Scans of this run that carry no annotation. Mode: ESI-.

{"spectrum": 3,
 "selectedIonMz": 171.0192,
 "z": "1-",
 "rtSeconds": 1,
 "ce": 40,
 "moz": [61.9867, 62.9829, 74.1017, 92.9940, 104.9943, 119.0401, 125.8918, 142.9913, 171.0191],
 "rel": [26, 10, 11, 36, 51, 11, 22, 48, 999]}

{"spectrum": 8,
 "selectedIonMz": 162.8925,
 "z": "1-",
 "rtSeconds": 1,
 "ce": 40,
 "moz": [69.0746, 69.0778, 91.0175, 92.9943, 101.9228, 116.9194, 118.9913, 119.0125, 119.0487, 135.0446, 142.9916, 145.8897, 162.8926],
 "rel": [6, 10, 14, 46, 5, 33, 17, 8, 15, 12, 23, 70, 999]}

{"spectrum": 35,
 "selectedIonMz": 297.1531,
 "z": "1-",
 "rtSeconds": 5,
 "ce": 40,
 "moz": [183.0112, 184.0177, 197.0269, 216.0094, 297.1527],
 "rel": [628, 40, 70, 30, 999]}

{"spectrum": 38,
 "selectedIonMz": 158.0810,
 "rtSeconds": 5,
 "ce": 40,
 "moz": [58.0283, 98.0597, 114.0909, 115.9194, 116.0703, 140.0705, 141.8890, 158.0813],
 "rel": [201, 43, 63, 999, 236, 55, 63, 104]}

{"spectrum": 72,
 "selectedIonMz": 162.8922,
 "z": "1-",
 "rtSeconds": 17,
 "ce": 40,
 "moz": [68.9942, 70.1047, 91.0176, 92.9942, 116.9195, 116.9266, 118.9913, 119.0117, 119.0493, 123.9952, 135.0440, 142.9920, 145.8895, 162.8926],
 "rel": [5, 8, 8, 42, 34, 7, 16, 6, 7, 5, 7, 21, 55, 999]}

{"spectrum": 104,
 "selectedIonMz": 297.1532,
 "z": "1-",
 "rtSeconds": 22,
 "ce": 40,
 "moz": [70.0101, 183.0113, 197.0271, 216.0097, 228.9903, 276.9888, 297.1528],
 "rel": [23, 538, 35, 36, 23, 36, 999]}

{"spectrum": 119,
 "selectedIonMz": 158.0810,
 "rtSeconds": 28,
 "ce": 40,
 "moz": [58.0284, 99.9244, 114.0911, 115.9194, 116.0704, 140.0704, 141.8890, 158.0813],
 "rel": [226, 43, 65, 999, 246, 71, 79, 107]}

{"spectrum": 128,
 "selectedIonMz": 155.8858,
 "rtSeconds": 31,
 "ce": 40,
 "moz": [58.0282, 84.0439, 118.8982, 120.8957, 139.8910, 150.1908, 155.8850],
 "rel": [44, 51, 30, 18, 77, 18, 999]}

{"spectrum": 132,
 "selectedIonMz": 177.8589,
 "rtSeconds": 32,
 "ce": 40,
 "moz": [145.8892, 177.8592],
 "rel": [7, 999]}

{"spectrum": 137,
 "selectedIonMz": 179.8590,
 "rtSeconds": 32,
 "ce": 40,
 "moz": [144.8705, 179.8583],
 "rel": [23, 999]}

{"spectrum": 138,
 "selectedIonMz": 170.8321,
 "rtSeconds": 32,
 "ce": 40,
 "moz": [61.9867, 62.9310, 63.9553, 79.9556, 82.9920, 88.8625, 92.9942, 104.9945, 107.0487, 115.9195, 120.9883, 127.0750, 130.9942, 134.8636, 136.8616, 142.9804, 142.9911, 170.8324],
 "rel": [45, 12, 11, 11, 14, 12, 57, 72, 12, 17, 13, 13, 22, 12, 17, 30, 43, 999]}

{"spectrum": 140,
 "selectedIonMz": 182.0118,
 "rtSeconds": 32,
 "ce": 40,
 "moz": [79.9558, 124.0062, 149.9856, 182.0121],
 "rel": [316, 366, 999, 368]}

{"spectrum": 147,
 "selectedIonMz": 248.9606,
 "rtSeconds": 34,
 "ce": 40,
 "moz": [112.9843],
 "rel": [999]}

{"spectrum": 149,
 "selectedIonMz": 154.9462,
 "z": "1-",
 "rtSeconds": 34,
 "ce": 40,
 "moz": [52.9212, 66.9976, 87.0073, 111.0442, 154.9464],
 "rel": [15, 19, 20, 29, 999]}

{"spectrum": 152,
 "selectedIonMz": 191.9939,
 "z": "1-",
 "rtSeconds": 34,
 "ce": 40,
 "moz": [79.9558, 124.0061, 148.8991, 164.8952],
 "rel": [144, 999, 53, 61]}

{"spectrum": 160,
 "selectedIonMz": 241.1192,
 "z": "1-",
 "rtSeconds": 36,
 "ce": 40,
 "moz": [85.0029, 97.9300, 99.9244, 154.9912, 156.8939, 197.8560, 198.1130, 200.8798, 220.9851, 241.1198],
 "rel": [14, 71, 95, 17, 347, 249, 288, 21, 16, 999]}

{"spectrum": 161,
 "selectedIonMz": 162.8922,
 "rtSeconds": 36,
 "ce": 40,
 "moz": [58.9931, 116.9195, 118.9252, 131.0124, 145.8895, 162.8925],
 "rel": [82, 7, 5, 44, 61, 999]}

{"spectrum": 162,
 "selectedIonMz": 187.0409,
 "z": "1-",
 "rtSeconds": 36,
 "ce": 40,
 "moz": [71.0124, 99.9243, 115.0195, 125.0959, 131.0123, 142.8971, 142.9223, 143.8978, 143.9317, 158.8921, 158.9185, 159.8929, 187.0412],
 "rel": [48, 48, 694, 140, 42, 999, 45, 346, 43, 977, 56, 320, 737]}

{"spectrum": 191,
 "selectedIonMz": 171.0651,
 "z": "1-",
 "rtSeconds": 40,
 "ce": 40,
 "moz": [92.9941, 104.9946, 125.8912, 127.0752, 142.9914, 171.0656],
 "rel": [80, 115, 50, 999, 85, 84]}

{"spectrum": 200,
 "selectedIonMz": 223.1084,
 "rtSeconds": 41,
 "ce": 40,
 "moz": [99.9244, 146.8974, 161.8846, 162.8925, 190.8876, 199.8505],
 "rel": [83, 644, 374, 999, 195, 60]}

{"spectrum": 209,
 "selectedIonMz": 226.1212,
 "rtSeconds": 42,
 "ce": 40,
 "moz": [85.0027, 182.1181, 183.1213],
 "rel": [71, 122, 999]}

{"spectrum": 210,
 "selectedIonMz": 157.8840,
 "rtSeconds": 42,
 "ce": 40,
 "moz": [58.0283, 68.0491, 69.0936, 98.0598, 99.9243, 112.0753, 113.9250, 114.0909, 114.9324, 115.9192, 116.0704, 125.9322, 140.0707, 141.8892, 157.8843],
 "rel": [254, 16, 28, 64, 22, 29, 34, 69, 22, 23, 346, 50, 77, 81, 999]}

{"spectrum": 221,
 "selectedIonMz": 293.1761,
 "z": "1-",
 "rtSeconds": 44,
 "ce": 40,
 "moz": [71.0123, 177.0912, 192.1149, 205.1228, 220.1469, 221.1546, 236.1056, 293.1763],
 "rel": [79, 67, 85, 92, 559, 999, 746, 71]}

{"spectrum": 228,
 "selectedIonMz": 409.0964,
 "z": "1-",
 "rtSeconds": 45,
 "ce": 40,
 "moz": [99.9244, 115.9194, 116.9273, 156.9592, 229.1604, 231.1756, 257.1552, 306.0795, 315.1078, 359.0970, 374.0847, 377.1077, 391.0874, 409.0975],
 "rel": [869, 999, 317, 64, 67, 847, 162, 43, 92, 311, 59, 434, 41, 406]}

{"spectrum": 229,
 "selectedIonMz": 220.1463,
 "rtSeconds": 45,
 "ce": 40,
 "moz": [127.8881, 143.8979, 144.8969, 148.0519, 158.8850, 159.8932, 160.8917, 173.8809, 187.8882, 205.1229, 215.8459, 220.1467],
 "rel": [13, 78, 24, 111, 39, 104, 33, 14, 22, 333, 14, 999]}

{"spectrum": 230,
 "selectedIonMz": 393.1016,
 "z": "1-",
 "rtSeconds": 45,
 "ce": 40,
 "moz": [99.9244, 115.9194, 116.9273, 171.9461, 320.0725, 393.1025],
 "rel": [999, 115, 257, 200, 41, 410]}

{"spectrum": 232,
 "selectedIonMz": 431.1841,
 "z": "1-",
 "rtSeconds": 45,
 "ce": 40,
 "moz": [70.0561, 78.9577, 110.0967, 147.8093, 148.9993, 205.1588, 212.9267, 355.1697, 385.1813, 431.1860],
 "rel": [486, 427, 320, 355, 393, 857, 426, 999, 666, 716]}

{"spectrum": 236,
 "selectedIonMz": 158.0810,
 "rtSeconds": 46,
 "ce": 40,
 "moz": [58.0284, 102.9873, 114.0910, 115.9194, 116.0703, 130.9825, 141.8892, 158.0812],
 "rel": [133, 260, 50, 999, 165, 322, 42, 75]}

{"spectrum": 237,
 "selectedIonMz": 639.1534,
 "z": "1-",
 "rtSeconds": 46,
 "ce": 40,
 "moz": [78.9574, 260.0938, 352.0559, 447.1342, 626.2310, 639.1525],
 "rel": [821, 190, 237, 326, 229, 999]}

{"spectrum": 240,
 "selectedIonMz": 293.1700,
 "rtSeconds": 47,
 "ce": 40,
 "moz": [71.0123, 177.0914, 192.1148, 205.1230, 220.1466, 221.1545, 236.1056],
 "rel": [72, 64, 72, 84, 534, 999, 714]}

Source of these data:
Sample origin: Mus musculus
Acquired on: Thermo Q Exactive Plus Orbitrap
Study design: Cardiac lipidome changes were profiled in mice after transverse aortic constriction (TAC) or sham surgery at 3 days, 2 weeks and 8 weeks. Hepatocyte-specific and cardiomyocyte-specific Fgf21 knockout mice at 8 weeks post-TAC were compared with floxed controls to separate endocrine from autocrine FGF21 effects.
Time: 8 weeks post-surgery
Material: heart
Method: negative ion mode, reversed phase C18
Genotype: Fgf21 floxed control (wild type)
Treatment: sham surgery (control)
Dataset: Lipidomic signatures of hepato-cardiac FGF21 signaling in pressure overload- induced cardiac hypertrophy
